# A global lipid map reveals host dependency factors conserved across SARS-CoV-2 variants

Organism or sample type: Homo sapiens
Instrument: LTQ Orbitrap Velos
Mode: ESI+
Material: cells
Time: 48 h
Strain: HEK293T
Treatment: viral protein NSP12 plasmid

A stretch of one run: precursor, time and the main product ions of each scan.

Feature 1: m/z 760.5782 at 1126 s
mz  Height
184.0744  100
185.0780  23
577.5665  18
186.0788  8
701.5592  6

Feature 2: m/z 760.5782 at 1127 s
mz  Height
701.5564  100
184.0837  75
185.0438  15
186.0309  4
577.6464  4

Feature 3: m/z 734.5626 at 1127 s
mz  Height
184.0427  100
185.0445  29
186.1164  12

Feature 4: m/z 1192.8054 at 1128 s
mz  Height
1063.5895  100
1119.5106  97
1007.5723  59
989.7661  59
1045.7462  51
1062.7451  36
1101.7881  33
1006.8387  31
897.7794  29
1157.9877  25
841.6599  24
1118.3029  23
1061.6938  21
259.2184  18
899.7566  17
951.4918  16
745.3567  12
894.3947  12
689.4572  9
895.4522  9
1005.9118  9
839.2213  8
731.4548  7
950.3256  7
933.6137  6
1117.2111  5
1120.5161  5
843.6458  5

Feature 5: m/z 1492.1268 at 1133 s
mz  Height
733.5795  100
759.5804  98
758.5700  68
732.5576  63
760.5763  43
734.5663  41
773.6798  14
1433.1914  12
747.6621  12
772.6908  9
746.5413  7
748.6672  7
731.8602  5
941.6194  4
774.5881  4
916.0118  4
917.6666  3
1432.0503  3
916.7615  3

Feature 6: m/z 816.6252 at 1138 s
mz  Height
758.6979  100
757.8196  20
631.7089  20
675.7719  11
756.6301  11
772.6387  4

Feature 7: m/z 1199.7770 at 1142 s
mz  Height
921.6879  100
922.6592  39
844.3482  21
899.8301  20
788.5065  19
732.3637  15
843.3062  15
787.5787  14
845.4235  12
733.4604  11
789.3942  11
900.7336  9
731.3461  9
734.5478  9
842.2311  8
899.0627  8
786.6533  7
677.4283  7
735.5026  6
678.4280  5
901.6016  5
785.5261  4
621.3442  4
790.4394  4
679.4745  3
676.4001  3
622.3445  3
730.3465  3

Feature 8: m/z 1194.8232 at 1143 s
mz  Height
841.1442  100
785.2988  98
729.2654  80
731.5484  77
675.5104  46
897.3592  45
619.4257  30
784.1324  27
563.3604  24
787.5679  16
896.2335  14
728.0729  14
839.7671  13
899.7127  12
843.6547  11
842.2269  6
786.1217  6
838.8145  6
953.6107  5
727.2475  5
952.9998  4
895.3340  4

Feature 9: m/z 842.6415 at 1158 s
mz  Height
184.0744  100
760.4863  27
219.1740  10
657.5801  5
436.9259  5
291.8032  5
211.0010  5
433.7836  5
739.6642  5
227.2779  4

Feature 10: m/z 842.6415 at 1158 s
mz  Height
784.6657  100
760.6580  15
784.0018  13
657.7147  11
184.0196  6
701.5709  5
782.8019  5
655.6758  3

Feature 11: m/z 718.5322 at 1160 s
mz  Height
577.6058  100
576.6968  17
575.6050  11
578.2631  3

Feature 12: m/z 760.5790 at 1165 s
mz  Height
184.0742  100
185.0778  22
186.0786  7

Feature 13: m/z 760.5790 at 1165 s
mz  Height
184.0379  100
185.0168  21
186.0861  6
478.2421  5
701.6544  4
717.6005  3

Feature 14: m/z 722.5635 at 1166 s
mz  Height
184.0744  100
185.0780  26
186.0787  11
722.5597  8

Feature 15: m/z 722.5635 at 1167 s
mz  Height
184.0217  100
185.0317  30
598.6136  12
186.0343  11
705.5251  4

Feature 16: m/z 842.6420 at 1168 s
mz  Height
783.5883  100
657.6575  67
784.6427  41
701.6280  35
659.6675  12
760.6428  12
782.6956  11
656.7427  5
560.4102  4
558.3403  3
655.7562  3

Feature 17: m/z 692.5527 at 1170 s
mz  Height
184.0742  100
185.0779  23
692.5575  16
186.0786  11

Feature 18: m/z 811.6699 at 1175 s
mz  Height
753.7053  100
184.1009  32
752.8201  12
714.8489  11
794.8749  9
528.3934  8
463.4814  7
208.0697  5
506.3853  4
794.1568  4
754.4847  3
529.4649  3
768.6731  3

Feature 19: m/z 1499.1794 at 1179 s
mz  Height
746.5597  100
753.6143  89
760.5953  13
767.6670  12
752.7371  10
1440.1382  6
929.6166  5
936.7433  4
747.5495  3

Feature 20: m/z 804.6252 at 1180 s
mz  Height
184.0742  100
605.5541  15
619.5657  15
663.5358  13
146.9823  5
95.0859  4
432.0357  4
292.1611  4
512.8865  4
475.2173  4
547.5385  4
109.1017  3
95.0959  3
533.0591  3
324.0087  3
186.8491  3
453.8603  3
803.0784  3
100.0088  3
581.3594  3
91.9261  3

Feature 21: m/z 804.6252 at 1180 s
mz  Height
746.6101  100
605.5977  91
619.6094  73
663.5221  40
745.8043  9
631.6660  6
184.0357  6
760.7313  6
761.5548  5
747.2738  4

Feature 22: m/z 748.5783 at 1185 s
mz  Height
184.0877  100
364.3238  97
385.3041  44
185.0836  25
730.6360  20
186.0829  9
624.6168  4
266.3304  3

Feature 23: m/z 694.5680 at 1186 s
mz  Height
184.0743  100
185.0779  28
186.0788  14

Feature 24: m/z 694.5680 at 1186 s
mz  Height
184.0465  100
185.0407  34
186.0302  14

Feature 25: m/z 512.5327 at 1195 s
mz  Height
270.3075  100
288.3185  32
512.5341  28
258.3070  12
289.3253  11
271.3130  7
494.5217  5
242.2484  4
184.0703  3

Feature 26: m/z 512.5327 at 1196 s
mz  Height
270.3113  100
494.5692  61
271.2933  23
495.5906  22
289.3243  19
288.3245  14
482.5888  13
242.2574  7

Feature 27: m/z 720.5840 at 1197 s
mz  Height
184.0743  100
185.0779  26
186.0786  11

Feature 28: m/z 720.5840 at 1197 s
mz  Height
184.0544  100
185.0366  29
186.0470  12

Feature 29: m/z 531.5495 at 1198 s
mz  Height
271.3143  100
289.3247  23
105.0008  13
259.3147  10
506.0745  7
270.1778  6
323.9877  5
402.4239  5
332.1054  4
181.8389  4
308.9736  4
477.9980  4
305.8671  4
233.1141  4
96.8926  4
331.0877  4
397.2798  4
285.3280  4
308.7181  4
90.8959  4
148.8515  4
240.8431  4
260.9906  3
352.8014  3
224.1393  3
97.9510  3

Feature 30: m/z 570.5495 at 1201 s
mz  Height
272.3068  100
225.1649  44
254.2852  22
328.3773  14
135.0517  11
207.2093  5
123.1401  5
137.0749  5
121.0363  5
153.1580  5
172.1945  4
151.1365  3
